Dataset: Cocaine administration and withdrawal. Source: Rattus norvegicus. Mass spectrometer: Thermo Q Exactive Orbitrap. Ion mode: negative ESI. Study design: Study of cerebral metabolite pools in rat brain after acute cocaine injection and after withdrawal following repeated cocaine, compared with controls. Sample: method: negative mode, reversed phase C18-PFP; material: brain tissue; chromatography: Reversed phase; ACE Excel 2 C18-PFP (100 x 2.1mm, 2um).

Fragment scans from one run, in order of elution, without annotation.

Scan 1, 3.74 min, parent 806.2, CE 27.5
> 20 %: 790.5 | 5–20 %: 786.3; 791.4; 795.0 | ≤ 5 %: 782.3; 792.4

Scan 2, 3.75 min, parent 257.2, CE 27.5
> 20 %: 195.1; 239.1 | 5–20 %: 196.2; 240.2

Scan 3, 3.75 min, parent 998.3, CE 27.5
> 20 %: 745.5; 746.2; 773.9; 774.7; 988.7 | 5–20 %: 710.3; 719.3; 720.4; 738.7; 765.2; 766.2; 775.7; 822.6; 831.8; 897.6; 898.4; 960.2; 980.2

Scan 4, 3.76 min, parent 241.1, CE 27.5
> 20 %: 198.1 | 5–20 %: 197.1; 199.0 | ≤ 5 %: 224.0; 225.0; 241.1

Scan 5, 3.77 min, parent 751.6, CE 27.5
> 20 %: 696.1; 707.0; 713.4; 718.0; 735.8; 736.5 | 5–20 %: 506.9; 510.9; 516.9; 674.0; 708.1; 708.8; 719.5; 731.4; 739.2; 740.3 | ≤ 5 %: 725.9; 734.8

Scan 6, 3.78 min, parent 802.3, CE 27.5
> 20 %: 757.9; 768.8; 775.6; 786.5 | 5–20 %: 687.1; 708.5; 764.5; 776.5; 779.7; 787.2; 791.1 | ≤ 5 %: 700.0; 753.1; 754.2; 760.8; 766.4; 767.1; 788.4

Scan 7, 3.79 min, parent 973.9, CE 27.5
> 20 %: 714.6; 750.0; 750.6; 778.6 | 5–20 %: 728.3; 741.2; 743.2; 777.7; 779.5; 827.3; 836.2; 873.4; 874.2; 896.2; 955.8; 956.6; 964.6 | ≤ 5 %: 769.3

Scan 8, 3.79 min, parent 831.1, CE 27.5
> 20 %: 786.1; 786.8; 797.3; 815.3 | 5–20 %: 775.5; 792.9; 816.0; 819.7 | ≤ 5 %: 660.2; 708.4; 709.0; 766.1; 781.8; 807.7; 811.0; 811.9; 814.7; 817.2

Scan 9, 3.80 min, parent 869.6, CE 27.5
> 20 %: 738.4; 739.4 | ≤ 5 %: 522.4; 528.4; 618.4; 659.4; 694.4

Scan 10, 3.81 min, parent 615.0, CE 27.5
> 20 %: 581.6; 599.4 | 5–20 %: 423.5; 570.6; 577.2; 601.4; 603.9 | ≤ 5 %: 487.4; 549.4; 578.1; 597.0; 598.2

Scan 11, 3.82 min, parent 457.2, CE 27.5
> 20 %: 343.2; 345.1; 346.1; 375.2; 377.2; 378.2 | 5–20 %: 313.2; 376.4 | ≤ 5 %: 299.2; 311.1; 312.2; 314.2; 362.2; 414.3

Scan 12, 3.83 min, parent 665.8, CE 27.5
> 20 %: 632.4 | 5–20 %: 628.3; 633.1; 652.4 | ≤ 5 %: 487.3; 605.9; 636.6; 637.4; 646.4; 649.2

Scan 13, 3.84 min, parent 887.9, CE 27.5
> 20 %: 825.7; 843.5; 869.9; 875.8 | 5–20 %: 472.5; 487.4; 496.3; 800.7; 801.8; 826.4; 833.5; 837.4; 838.2; 842.7; 844.2; 865.7; 871.3; 872.2

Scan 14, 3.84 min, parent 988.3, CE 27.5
> 20 %: 728.6; 756.6; 764.2; 792.3; 793.0; 793.6 | 5–20 %: 757.7; 765.2; 783.8; 849.9; 850.6; 876.1; 877.2; 887.7; 910.2; 966.2; 967.0; 978.4

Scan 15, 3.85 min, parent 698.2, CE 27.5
> 20 %: 663.0; 682.7; 683.4 | 5–20 %: 423.5; 441.7; 442.6; 664.0; 682.1; 687.1 | ≤ 5 %: 421.6; 431.5; 540.4; 588.3; 627.5; 634.3; 675.1; 678.4; 686.4

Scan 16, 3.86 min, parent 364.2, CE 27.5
> 20 %: 127.0; 235.1; 256.1; 288.1; 289.1; 300.2; 320.0; 332.1; 349.1 | 5–20 %: 236.1; 257.2; 273.1; 305.2; 314.1; 317.1; 333.1; 346.2; 350.2

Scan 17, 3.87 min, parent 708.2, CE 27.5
> 20 %: 367.6; 557.8; 581.5; 632.2; 689.5 | 5–20 %: 313.4; 566.1; 582.5; 612.2; 625.0; 648.3; 652.7; 660.8; 663.5; 673.8; 690.3; 693.9; 696.1

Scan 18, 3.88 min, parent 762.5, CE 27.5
> 20 %: 739.5; 742.5; 743.9; 746.9; 747.5; 750.3; 751.4; 752.6 | 5–20 %: 731.9; 736.0; 744.7; 746.1 | ≤ 5 %: 256.1; 618.4; 731.1; 737.1; 740.4; 753.6

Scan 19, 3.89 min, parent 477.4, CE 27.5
> 20 %: 391.4; 415.3; 459.3 | 5–20 %: 392.4; 416.3; 460.3 | ≤ 5 %: 233.2; 314.1; 343.4; 433.5

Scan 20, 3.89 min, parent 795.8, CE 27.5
> 20 %: 755.3; 756.1; 757.1; 765.3; 771.5; 780.1; 781.2; 783.7; 786.0 | 5–20 %: 483.7; 714.9; 717.1; 741.0; 741.9; 759.2; 775.2; 776.2; 779.0

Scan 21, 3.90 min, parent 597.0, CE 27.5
> 20 %: 578.2; 585.0; 585.9 | 5–20 %: 423.4; 563.5; 573.9; 579.0; 580.3; 581.3; 582.1 | ≤ 5 %: 545.0; 556.3; 559.2; 560.5; 576.8

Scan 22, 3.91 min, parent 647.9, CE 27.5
> 20 %: 614.5; 635.7 | 5–20 %: 602.3; 607.0; 618.7; 628.3; 631.1; 634.5; 636.9 | ≤ 5 %: 467.9; 584.9; 600.0; 603.9; 609.6; 624.0; 624.8; 629.3; 630.1

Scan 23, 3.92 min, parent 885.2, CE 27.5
> 20 %: 796.4; 825.2; 829.8; 847.2; 851.4; 852.3 | 5–20 %: 693.8; 708.5; 766.6; 774.1; 775.1; 776.1; 791.8; 820.7; 825.9; 871.4 | ≤ 5 %: 830.5; 868.7

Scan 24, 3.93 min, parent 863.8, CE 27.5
> 20 %: 838.1; 841.9; 848.0; 853.5 | 5–20 %: 764.2; 774.2; 799.3; 803.5; 809.4; 819.3; 837.4; 842.5; 843.5; 844.4; 845.8; 851.8; 854.2 | ≤ 5 %: 813.6

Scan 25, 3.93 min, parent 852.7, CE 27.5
> 20 %: 828.2; 833.0; 836.6; 837.7; 838.5; 842.3; 843.0 | 5–20 %: 698.8; 726.9; 790.0; 817.9; 822.0; 829.4; 832.2; 833.7; 834.5; 840.5; 843.8

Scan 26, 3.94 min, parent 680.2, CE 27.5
> 20 %: 669.3 | 5–20 %: 661.6 | ≤ 5 %: 662.2; 665.3

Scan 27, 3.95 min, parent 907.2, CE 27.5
> 20 %: 882.5; 883.5; 886.3; 887.3; 891.1; 891.8; 892.7; 897.2 | 5–20 %: 349.2; 796.1; 807.6; 876.1; 877.3; 884.9; 888.3; 893.7; 895.2 | ≤ 5 %: 866.4

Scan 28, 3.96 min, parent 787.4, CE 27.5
> 20 %: 764.2; 764.8; 768.8; 771.9; 776.1 | 5–20 %: 742.6; 753.8; 760.6; 761.7; 766.9; 767.6; 770.9; 775.1 | ≤ 5 %: 730.7; 733.2; 756.8; 759.6; 776.9

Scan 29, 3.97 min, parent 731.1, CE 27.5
> 20 %: 668.0; 675.9; 718.7 | 5–20 %: 669.0; 671.2; 719.7 | ≤ 5 %: 349.3; 567.6; 640.3; 649.6; 656.9; 663.6; 699.5

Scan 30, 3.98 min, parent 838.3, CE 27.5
> 20 %: 771.0; 775.2; 818.7; 821.7; 823.0; 826.0 | 5–20 %: 763.6; 777.5; 778.4; 782.8; 789.1; 797.0; 800.2; 804.2; 804.8; 813.8; 823.8; 825.2
